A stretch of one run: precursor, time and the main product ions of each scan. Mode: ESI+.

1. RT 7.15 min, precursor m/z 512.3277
mzs <- c(512.3232, 512.8270)
intensities <- c(999, 515)

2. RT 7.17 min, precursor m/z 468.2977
mzs <- c(468.2980, 89.0607)
intensities <- c(999, 50)

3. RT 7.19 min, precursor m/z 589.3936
mzs <- c(589.3903, 200.9510, 190.9229)
intensities <- c(999, 53, 37)

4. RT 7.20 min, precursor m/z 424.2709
mzs <- c(424.2681, 324.3284, 158.9626)
intensities <- c(999, 259, 218)

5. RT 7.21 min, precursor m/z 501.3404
mzs <- c(501.3407, 158.9630, 249.1581, 226.9565, 90.9774)
intensities <- c(999, 111, 86, 58, 47)

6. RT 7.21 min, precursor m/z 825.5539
mzs <- c(825.5510, 226.9549, 200.9477, 80.9490, 422.8988)
intensities <- c(999, 96, 50, 37, 36)

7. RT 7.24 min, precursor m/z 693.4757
mzs <- c(693.4759, 437.1944, 226.9496, 158.9654)
intensities <- c(999, 15, 7, 6)

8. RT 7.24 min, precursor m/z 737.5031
mzs <- c(737.5045, 200.9564, 226.9598, 326.8971)
intensities <- c(999, 50, 33, 30)

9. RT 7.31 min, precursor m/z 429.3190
mzs <- c(429.3190, 311.2910, 312.2966, 158.9624, 90.9747, 226.9498)
intensities <- c(999, 205, 34, 32, 32, 23)

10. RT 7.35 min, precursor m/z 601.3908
mzs <- c(601.3911, 200.9506, 319.1716, 262.9249, 158.9605)
intensities <- c(999, 153, 56, 40, 31)

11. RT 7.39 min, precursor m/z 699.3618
mzs <- c(699.3585, 226.9498, 644.0115, 200.9539, 158.9622)
intensities <- c(999, 49, 32, 24, 21)

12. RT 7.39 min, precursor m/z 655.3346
mzs <- c(655.3348, 653.4059, 610.7028, 651.9177, 200.9540, 544.2067)
intensities <- c(999, 20, 17, 16, 15, 10)

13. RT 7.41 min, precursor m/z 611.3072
mzs <- c(611.3071, 200.9512, 226.9510, 232.9157, 133.0853, 216.9211, 609.3699)
intensities <- c(999, 73, 11, 10, 9, 9, 9)

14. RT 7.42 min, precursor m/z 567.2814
mzs <- c(567.2811, 226.9510, 158.9642)
intensities <- c(999, 23, 7)

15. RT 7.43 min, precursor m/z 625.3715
mzs <- c(622.0284, 623.0325, 540.0059, 477.9886, 558.0159)
intensities <- c(999, 255, 127, 64, 43)

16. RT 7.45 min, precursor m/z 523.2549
mzs <- c(523.2553, 194.9311)
intensities <- c(999, 28)

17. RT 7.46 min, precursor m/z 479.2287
mzs <- c(479.2278, 82.9442)
intensities <- c(999, 18)

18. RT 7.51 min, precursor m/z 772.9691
mzs <- c(772.9691, 307.2625, 226.9492, 706.9268, 707.4284, 706.4253, 608.3334)
intensities <- c(999, 66, 40, 40, 29, 28, 22)

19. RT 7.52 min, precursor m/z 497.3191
mzs <- c(497.3191, 226.9519, 90.9770, 128.9519, 158.9614)
intensities <- c(999, 57, 35, 28, 28)

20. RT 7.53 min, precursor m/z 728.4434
mzs <- c(728.4428, 307.2625, 226.9510, 216.9350)
intensities <- c(999, 46, 23, 12)

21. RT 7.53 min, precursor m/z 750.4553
mzs <- c(750.4541, 684.9091, 216.9228, 226.9512, 133.0863, 90.9750, 684.4125, 724.7593, 262.9182, 714.9285, 724.4133)
intensities <- c(999, 60, 53, 44, 25, 22, 22, 19, 19, 19, 19)

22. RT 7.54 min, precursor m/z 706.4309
mzs <- c(706.4271, 226.9523, 307.2613, 644.0109, 640.9001, 507.2696, 158.9631, 670.3967, 640.3930, 362.9200, 703.4077)
intensities <- c(999, 44, 42, 37, 30, 22, 19, 19, 18, 17, 16)

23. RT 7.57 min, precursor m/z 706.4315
mzs <- c(706.4308, 226.9516, 200.9548, 158.9623, 232.9159, 307.2611, 90.9766, 368.8905, 242.9384)
intensities <- c(999, 185, 87, 70, 66, 55, 53, 48, 44)

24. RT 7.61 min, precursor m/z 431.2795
mzs <- c(431.2787, 158.9630, 311.2911, 90.9760, 429.3167, 226.9493)
intensities <- c(999, 406, 155, 147, 145, 117)

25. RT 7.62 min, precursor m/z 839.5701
mzs <- c(839.5731, 226.9512, 362.9243, 772.4649, 837.0196, 200.9518, 158.9636, 772.9660, 430.9101)
intensities <- c(999, 71, 34, 27, 27, 26, 26, 22, 18)

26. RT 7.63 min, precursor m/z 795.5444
mzs <- c(795.5451, 226.9479)
intensities <- c(999, 6)

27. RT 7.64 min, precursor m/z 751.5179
mzs <- c(751.5182, 750.9604, 750.4589)
intensities <- c(999, 9, 9)

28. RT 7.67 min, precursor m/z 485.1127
mzs <- c(485.1109, 158.9628)
intensities <- c(999, 18)

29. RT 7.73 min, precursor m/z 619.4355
mzs <- c(619.4398, 540.0065, 477.9886, 558.0187, 475.9921, 393.9716, 455.9882, 413.9762, 415.9695, 331.9522, 541.0073, 351.9596, 289.9444)
intensities <- c(999, 74, 30, 25, 16, 16, 11, 10, 9, 9, 8, 5, 5)

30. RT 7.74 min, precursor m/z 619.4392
mzs <- c(619.4390, 540.0051, 477.9899, 558.0153, 455.9884, 475.9940, 393.9698, 415.9718, 413.9760, 331.9538, 351.9593, 289.9410, 541.0089, 125.9909, 333.9487)
intensities <- c(999, 76, 34, 26, 20, 19, 18, 12, 12, 10, 9, 7, 6, 6, 5)

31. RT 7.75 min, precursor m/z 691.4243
mzs <- c(691.4241, 226.9503, 437.1960, 620.4396, 133.0888, 689.4430, 200.9500)
intensities <- c(999, 55, 54, 48, 42, 38, 32)

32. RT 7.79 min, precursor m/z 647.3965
mzs <- c(647.3963, 581.3549, 645.3983, 200.9515, 394.2286, 90.9775, 507.2776, 158.9612)
intensities <- c(999, 31, 29, 26, 23, 23, 23, 21)

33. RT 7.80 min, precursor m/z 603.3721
mzs <- c(603.3729, 307.2574, 200.9489, 128.9537, 158.9636, 262.9266, 461.7597)
intensities <- c(999, 17, 10, 9, 9, 7, 6)

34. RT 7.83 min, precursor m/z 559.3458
mzs <- c(559.3450, 307.2656, 226.9496, 90.9766)
intensities <- c(999, 12, 9, 7)

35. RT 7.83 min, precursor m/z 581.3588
mzs <- c(581.3587, 307.2604, 200.9517, 249.1618)
intensities <- c(999, 19, 18, 16)

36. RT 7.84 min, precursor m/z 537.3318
mzs <- c(537.3311, 307.2607, 200.9525, 133.0860, 95.0846, 89.0602)
intensities <- c(999, 18, 11, 8, 5, 5)

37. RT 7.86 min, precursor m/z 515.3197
mzs <- c(515.3185, 307.2641, 89.0598, 308.2724, 95.0856)
intensities <- c(999, 13, 10, 6, 5)

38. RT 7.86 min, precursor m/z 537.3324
mzs <- c(537.3316, 200.9516, 80.9484, 216.9197, 307.2646, 353.2680)
intensities <- c(999, 29, 13, 10, 9, 7)

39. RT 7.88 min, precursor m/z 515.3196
mzs <- c(515.3180, 256.2655)
intensities <- c(999, 16)

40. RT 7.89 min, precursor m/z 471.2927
mzs <- c(471.2914, 200.9517, 307.2644, 128.9536, 140.0704, 81.0699)
intensities <- c(999, 67, 57, 55, 36, 28)

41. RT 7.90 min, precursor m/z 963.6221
mzs <- c(963.6241, 226.9521, 158.9634, 831.5445, 961.5972, 200.9557, 140.0671, 420.8890, 352.9095)
intensities <- c(999, 30, 12, 9, 8, 7, 7, 7, 6)

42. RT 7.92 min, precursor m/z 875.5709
mzs <- c(875.5705)
intensities <- c(999)

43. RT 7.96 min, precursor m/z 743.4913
mzs <- c(743.4918)
intensities <- c(999)

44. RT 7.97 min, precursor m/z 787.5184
mzs <- c(787.5182, 226.9512)
intensities <- c(999, 5)

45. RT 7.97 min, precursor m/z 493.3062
mzs <- c(493.3051, 89.0603, 133.0816)
intensities <- c(999, 15, 15)

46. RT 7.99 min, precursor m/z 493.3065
mzs <- c(493.3050)
intensities <- c(999)

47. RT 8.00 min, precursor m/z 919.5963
mzs <- c(919.5958, 226.9548, 644.0106, 200.9515, 304.2599)
intensities <- c(999, 13, 12, 12, 8)

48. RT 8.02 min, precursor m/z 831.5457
mzs <- c(831.5446)
intensities <- c(999)

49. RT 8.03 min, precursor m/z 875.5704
mzs <- c(875.5710, 216.9204, 200.9516, 226.9533, 158.9640, 336.9250, 352.9005)
intensities <- c(999, 13, 13, 11, 9, 9, 8)

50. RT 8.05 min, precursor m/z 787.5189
mzs <- c(787.5178)
intensities <- c(999)

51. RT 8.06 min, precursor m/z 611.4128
mzs <- c(611.4128, 200.9518, 547.3400, 158.9655, 336.9306)
intensities <- c(999, 330, 92, 68, 37)

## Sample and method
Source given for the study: Marine Sediment
MS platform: impact
Study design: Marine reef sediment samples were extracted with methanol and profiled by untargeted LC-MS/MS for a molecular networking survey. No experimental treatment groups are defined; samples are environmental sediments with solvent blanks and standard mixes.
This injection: material: marine reef sediment; extract: 50% methanol; method: C18 RP-UHPLC, positive mode, Bruker maXis Impact
Title: SEED Sediment Samples Dec 2018
